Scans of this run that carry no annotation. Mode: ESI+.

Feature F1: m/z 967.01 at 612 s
[494.57:1000] | [495.57:492] | [495.30:316] | [496.58:157] | [226.95:151] | [492.54:144] | [496.30:128] | [789.24:117] | [692.86:103] | [887.23:94] | [242.92:90] | [398.89:88] | [453.37:88] | [633.56:88] | [638.85:88] | [649.90:88] | [817.83:88] | [403.80:84] | [404.93:84] | [434.90:84] | [620.81:84] | [562.24:82] | [292.97:79] | [451.37:79] | [452.38:79] | [536.62:79] | [490.04:75] | [493.56:75]

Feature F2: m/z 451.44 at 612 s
[451.37:1000] | [451.22:105] | [413.27:76] | [340.35:63] | [414.28:63] | [259.03:62] | [227.13:58] | [317.90:58] | [337.90:56] | [355.91:56] | [303.13:54] | [368.83:53] | [449.22:49] | [429.15:47] | [312.84:45] | [449.39:45]

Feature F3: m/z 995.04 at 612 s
[522.60:1000] | [523.60:338] | [158.96:157] | [226.95:154] | [430.92:119] | [456.84:115] | [524.61:98] | [124.69:74] | [522.27:67] | [420.89:65] | [120.32:63] | [523.04:63] | [931.73:63] | [498.90:62] | [940.27:62] | [995.35:62] | [995.01:60] | [298.98:57] | [320.86:57] | [362.93:57] | [565.57:57] | [242.92:56] | [644.76:56] | [790.03:56] | [329.25:55] | [397.25:55] | [453.16:55] | [565.83:55]

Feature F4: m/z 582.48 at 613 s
[582.40:1000] | [580.64:82] | [431.93:68] | [580.42:68] | [548.32:67] | [249.15:62] | [226.95:61] | [582.52:61] | [582.17:60] | [536.58:59] | [582.33:59] | [451.37:57] | [514.45:57] | [106.96:56] | [243.00:56] | [580.92:55] | [159.11:54] | [342.76:51] | [548.86:51] | [378.98:50] | [158.97:49] | [324.35:49] | [446.81:49] | [283.26:48] | [547.35:48] | [229.16:46] | [312.83:46] | [417.35:46]

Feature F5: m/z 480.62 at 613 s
[480.55:1000] | [256.30:111] | [135.05:80] | [415.15:72] | [255.28:70] | [445.30:67] | [419.03:66] | [226.95:64] | [446.11:64] | [254.28:62] | [478.03:62] | [478.31:59] | [284.29:56] | [480.46:56] | [259.40:55] | [366.90:55] | [477.41:55] | [480.35:51]

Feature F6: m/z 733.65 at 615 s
[733.54:1000] | [226.95:280] | [494.56:117] | [550.77:106] | [373.03:97] | [430.91:97] | [522.58:97] | [446.89:91] | [527.84:91] | [491.52:84] | [522.60:84] | [698.98:82] | [371.19:80] | [523.61:80] | [432.88:79] | [733.47:79] | [225.11:77] | [634.87:77] | [306.89:75] | [330.88:73] | [362.92:73] | [664.32:73] | [635.91:71] | [238.90:68] | [243.94:68] | [459.89:66] | [400.20:64] | [546.78:64]

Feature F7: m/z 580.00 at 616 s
[279.19:1000] | [306.90:983] | [572.42:884] | [492.55:817] | [362.92:767] | [186.89:733] | [214.16:733] | [226.95:733] | [387.80:733] | [573.04:717] | [288.94:700] | [388.85:667] | [442.86:667] | [579.91:650] | [253.20:633] | [331.23:633] | [557.40:633] | [580.40:633] | [231.19:600] | [243.18:600] | [522.60:600] | [414.78:583] | [444.87:583] | [576.60:583] | [576.38:567] | [252.88:467]

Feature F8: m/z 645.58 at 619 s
[645.48:1000] | [158.96:193] | [226.95:157] | [371.16:153] | [642.43:148] | [375.20:126] | [643.91:117] | [174.99:111] | [645.41:106] | [442.87:102] | [456.84:100] | [510.85:100] | [643.43:97] | [238.89:91] | [643.24:91] | [641.57:89] | [238.92:86] | [580.76:86] | [643.57:86] | [133.08:84] | [576.89:84] | [493.14:82] | [642.59:82] | [643.30:82] | [374.89:80] | [634.86:80] | [306.89:73] | [308.89:60]

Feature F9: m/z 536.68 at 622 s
[536.61:1000] | [284.34:140] | [495.30:132] | [518.57:121] | [226.95:115] | [312.97:115] | [262.85:111] | [533.36:101] | [478.52:99] | [325.18:93] | [232.13:91] | [235.13:89] | [401.96:89] | [486.87:89] | [535.03:89] | [285.30:86] | [426.80:86] | [200.96:84] | [201.04:84] | [336.92:84] | [400.81:84] | [158.96:82] | [248.07:82] | [467.17:82] | [271.11:80] | [411.86:78] | [362.91:76] | [371.17:76]

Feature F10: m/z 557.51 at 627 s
[557.44:1000] | [554.88:535] | [554.39:308] | [557.34:234] | [226.95:223] | [430.91:198] | [424.90:190] | [288.93:187] | [495.30:183] | [553.88:179] | [339.62:165] | [555.41:161] | [446.42:157] | [524.35:157] | [67.64:154] | [262.86:154] | [388.86:150] | [555.21:150] | [555.86:150] | [549.84:143] | [290.94:139] | [526.32:139] | [354.89:132] | [555.60:132] | [356.90:128] | [526.84:128] | [488.78:121] | [216.92:92]

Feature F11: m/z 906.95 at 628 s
[226.95:1000] | [770.86:306] | [634.88:269] | [566.88:222] | [430.91:220] | [498.90:220] | [158.97:201] | [702.87:199] | [362.92:189] | [227.95:154] | [903.57:107] | [838.71:103] | [465.24:99] | [378.90:97] | [482.54:90] | [91.89:86] | [265.96:86] | [771.85:86] | [793.41:86] | [157.99:84] | [442.87:84] | [494.56:84] | [906.57:84] | [341.26:82] | [904.62:82] | [332.98:80] | [480.54:80] | [598.85:80]

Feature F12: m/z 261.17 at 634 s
[261.13:1000] | [259.38:95] | [233.60:85] | [81.98:81] | [259.29:78] | [59.93:71] | [206.37:71] | [235.58:71] | [222.55:69] | [259.15:69] | [261.02:67] | [258.28:65] | [162.98:63] | [123.95:62]

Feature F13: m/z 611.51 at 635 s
[611.42:1000] | [226.95:103] | [336.93:66] | [576.38:59] | [270.98:57] | [609.97:52] | [611.15:52] | [242.92:50] | [578.39:50] | [406.95:48] | [256.96:47] | [611.53:47] | [283.27:46] | [582.90:46] | [609.44:46] | [284.26:45] | [399.21:45] | [608.94:45] | [283.31:44] | [609.36:44] | [611.58:44] | [200.86:43] | [254.29:43] | [288.92:43] | [310.86:43] | [548.54:43] | [568.98:43] | [247.84:42]

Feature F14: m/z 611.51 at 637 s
[611.42:1000] | [283.25:72] | [600.93:70] | [337.95:55] | [578.23:53] | [609.44:51] | [313.09:49] | [270.98:45] | [472.90:44] | [608.94:41] | [467.39:40] | [601.44:40] | [268.29:39] | [298.31:39] | [299.32:39] | [497.29:39] | [473.90:39] | [577.35:39] | [223.13:38] | [362.92:38] | [408.91:38] | [497.33:38] | [611.57:38] | [242.92:37] | [184.89:36] | [282.31:36] | [565.57:36] | [524.36:35]

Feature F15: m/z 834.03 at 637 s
[494.56:1000] | [495.57:449] | [226.95:332] | [702.86:142] | [566.89:100] | [496.57:93] | [362.93:70] | [471.15:64] | [286.32:54] | [295.09:51] | [497.57:48] | [174.38:46] | [158.97:45] | [430.92:45] | [98.22:43] | [357.14:43] | [456.84:43] | [434.60:42] | [434.89:42] | [498.90:42] | [732.62:42] | [336.93:41] | [421.25:41] | [572.83:41] | [617.86:41]

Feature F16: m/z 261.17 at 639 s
[261.13:1000] | [258.28:329] | [259.28:169] | [219.11:77] | [259.11:73] | [259.03:71] | [193.93:68] | [129.99:66] | [149.41:57] | [100.96:55] | [199.67:55] | [259.07:55] | [118.73:54] | [149.14:54] | [132.10:52] | [175.12:50] | [220.68:48] | [230.85:48] | [109.58:45] | [130.02:45] | [237.64:44]

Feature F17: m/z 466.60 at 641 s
[466.53:1000] | [466.32:166] | [466.83:161] | [463.78:131] | [464.28:92] | [308.19:90] | [426.19:88] | [466.40:80] | [464.19:74] | [112.09:71] | [400.80:71] | [419.33:71] | [162.90:69] | [225.66:67] | [466.23:67] | [466.28:67] | [226.95:65] | [158.96:64] | [184.94:64] | [183.22:62]

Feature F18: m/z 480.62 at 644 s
[480.55:1000] | [441.30:238] | [442.29:110] | [480.50:94] | [319.30:73] | [480.25:70] | [202.57:62] | [242.29:62] | [242.92:62] | [276.94:62] | [478.33:61] | [172.59:57] | [465.52:57] | [256.30:55] | [161.14:54] | [171.00:51] | [258.28:51] | [282.31:51] | [378.34:51] | [315.18:48] | [478.28:44]

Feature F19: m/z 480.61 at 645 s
[480.55:1000] | [441.29:144] | [442.31:37] | [241.22:36] | [322.87:36] | [144.00:29] | [446.10:29] | [107.97:27] | [242.29:27] | [265.96:27] | [434.56:27] | [456.33:27] | [462.50:27] | [465.39:27] | [265.13:27] | [279.88:27] | [352.81:26] | [477.28:26] | [141.09:26] | [306.90:26] | [414.29:26] | [203.77:25] | [405.34:25] | [207.88:24] | [343.12:24] | [421.62:24] | [248.12:24] | [328.32:24]

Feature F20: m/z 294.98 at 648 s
[158.96:1000] | [226.95:549] | [160.13:231] | [293.24:151] | [295.19:150] | [295.15:102] | [142.47:90] | [96.55:81] | [293.21:77] | [157.65:76] | [90.98:74] | [137.62:73] | [174.69:70] | [120.73:65] | [79.56:64] | [155.03:64] | [160.98:62] | [159.96:61] | [182.89:60] | [124.43:58] | [293.17:57] | [229.99:55] | [94.58:52] | [115.90:52] | [143.40:52] | [161.14:52] | [293.14:52] | [70.00:51]

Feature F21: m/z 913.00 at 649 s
[494.57:1000] | [226.95:443] | [495.57:413] | [523.60:204] | [242.93:176] | [909.65:158] | [522.59:136] | [371.18:113] | [356.91:101] | [496.57:99] | [393.81:97] | [306.89:95] | [447.90:95] | [456.87:95] | [776.92:91] | [168.81:89] | [158.96:87] | [308.89:87] | [559.24:87] | [709.81:87] | [379.92:83] | [854.92:83] | [301.99:81] | [472.64:81] | [813.34:81] | [243.94:79] | [289.92:79] | [362.93:79]

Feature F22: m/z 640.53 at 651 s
[640.44:1000] | [226.95:78] | [542.64:45] | [362.92:41] | [638.97:39] | [637.95:37] | [428.00:36] | [371.17:35] | [308.32:32] | [629.98:32] | [637.69:32] | [270.98:32] | [638.38:32] | [370.17:31] | [506.94:31] | [158.96:30] | [636.88:30] | [570.31:29] | [283.26:29] | [302.23:29] | [117.09:28] | [333.95:28] | [217.11:28] | [636.70:27] | [638.61:27] | [302.18:26] | [227.96:26] | [420.89:26]

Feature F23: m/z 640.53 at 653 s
[640.44:1000] | [226.95:73] | [637.96:50] | [640.38:44] | [437.14:37] | [507.14:36] | [638.47:34] | [127.08:33] | [296.88:31] | [362.92:29] | [638.39:29] | [640.61:27] | [243.68:26] | [240.09:26] | [317.04:25] | [359.88:25] | [422.88:25] | [595.51:24] | [342.76:24] | [617.17:24] | [283.04:23] | [401.94:23] | [214.16:23] | [365.29:23] | [499.93:22] | [556.86:22] | [158.96:22] | [430.91:22]

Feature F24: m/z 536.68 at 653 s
[536.61:1000] | [441.29:116] | [336.92:104] | [284.29:98] | [442.30:78] | [184.89:76] | [167.38:73] | [399.06:69] | [265.97:67] | [454.78:67] | [268.97:65] | [185.89:62] | [226.95:60] | [96.04:59] | [175.15:58] | [269.85:58] | [377.81:58] | [289.79:56] | [420.79:56] | [354.80:55] | [533.85:55] | [534.34:55] | [216.92:54] | [534.64:54] | [534.59:53] | [536.76:53] | [162.91:51] | [280.87:51]

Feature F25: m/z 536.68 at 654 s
[536.61:1000] | [284.29:96] | [479.54:84] | [284.35:80] | [533.83:80] | [402.81:70] | [471.78:63] | [182.90:62] | [518.57:61] | [478.54:59] | [489.80:59] | [318.79:58] | [438.49:58] | [480.55:58] | [536.49:58] | [353.80:56] | [536.30:56] | [251.10:55] | [430.29:55] | [438.45:55] | [116.73:54] | [285.30:54] | [531.81:54] | [388.85:52] | [453.77:52] | [184.89:51] | [490.81:51] | [281.30:50]

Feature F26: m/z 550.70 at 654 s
[550.62:1000] | [226.94:182] | [548.52:131] | [551.04:107] | [358.29:101] | [465.52:92] | [550.71:90] | [270.24:86] | [343.93:86] | [441.31:82] | [510.31:81] | [550.55:81] | [466.53:75] | [226.24:73] | [490.88:73] | [508.55:71] | [268.28:69] | [270.33:69] | [326.38:69] | [298.35:67] | [450.86:67] | [243.94:66] | [357.15:66] | [480.02:66] | [481.25:62] | [548.58:45]

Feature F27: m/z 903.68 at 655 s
[226.95:1000] | [634.88:277] | [566.88:184] | [158.96:176] | [838.83:172] | [903.56:172] | [702.86:168] | [498.90:138] | [430.91:134] | [565.24:128] | [767.32:117] | [362.92:115] | [241.44:105] | [520.25:103] | [742.79:101] | [537.25:97] | [704.82:97] | [539.25:95] | [131.21:93] | [466.22:93] | [625.27:93] | [845.77:93] | [486.37:91] | [575.27:91] | [120.98:87] | [300.92:87] | [432.84:85] | [796.77:85]

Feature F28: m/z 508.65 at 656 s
[508.58:1000] | [256.26:56] | [345.01:41] | [506.32:38] | [439.14:36] | [270.31:36] | [441.55:35] | [505.28:35] | [227.95:33] | [294.19:33] | [506.52:33] | [506.63:33] | [242.28:32] | [257.27:32] | [441.30:32] | [158.96:30] | [351.78:30] | [489.51:30] | [226.95:29] | [412.49:29] | [506.26:29] | [284.29:28] | [371.17:28] | [243.12:28] | [442.30:28] | [508.80:28] | [376.89:26] | [301.17:25]

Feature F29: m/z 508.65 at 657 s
[508.58:1000] | [158.97:113] | [506.56:63] | [505.56:60] | [226.95:56] | [506.28:52] | [471.79:49] | [320.88:45] | [441.28:43] | [196.91:40] | [455.45:40] | [306.89:39] | [381.81:39] | [281.02:38] | [284.30:38] | [318.80:36] | [270.31:36] | [439.16:36] | [373.16:35] | [362.92:34] | [371.16:34] | [242.93:33] | [313.34:33] | [285.29:33] | [490.57:33] | [258.31:32] | [271.32:32] | [301.17:32]

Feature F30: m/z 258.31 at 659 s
[258.28:1000] | [256.30:178] | [219.10:93] | [223.13:84] | [166.07:82] | [100.11:72] | [152.49:72] | [207.17:72] | [188.98:70] | [157.08:69] | [190.91:69] | [234.05:69] | [132.70:67] | [179.00:64] | [189.09:64] | [256.07:64] | [256.37:63] | [258.10:61] | [120.99:58] | [157.57:57] | [256.26:55] | [119.06:54] | [126.79:54] | [137.09:54] | [180.99:54] | [230.13:54] | [166.38:52] | [189.16:48]

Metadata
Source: Cyanobacteria
MS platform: maXis
Preparation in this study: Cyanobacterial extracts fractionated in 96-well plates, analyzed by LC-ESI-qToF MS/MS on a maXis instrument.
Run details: method: LC-ESI-qToF MS/MS, maXis
Study: Cyanobacteria
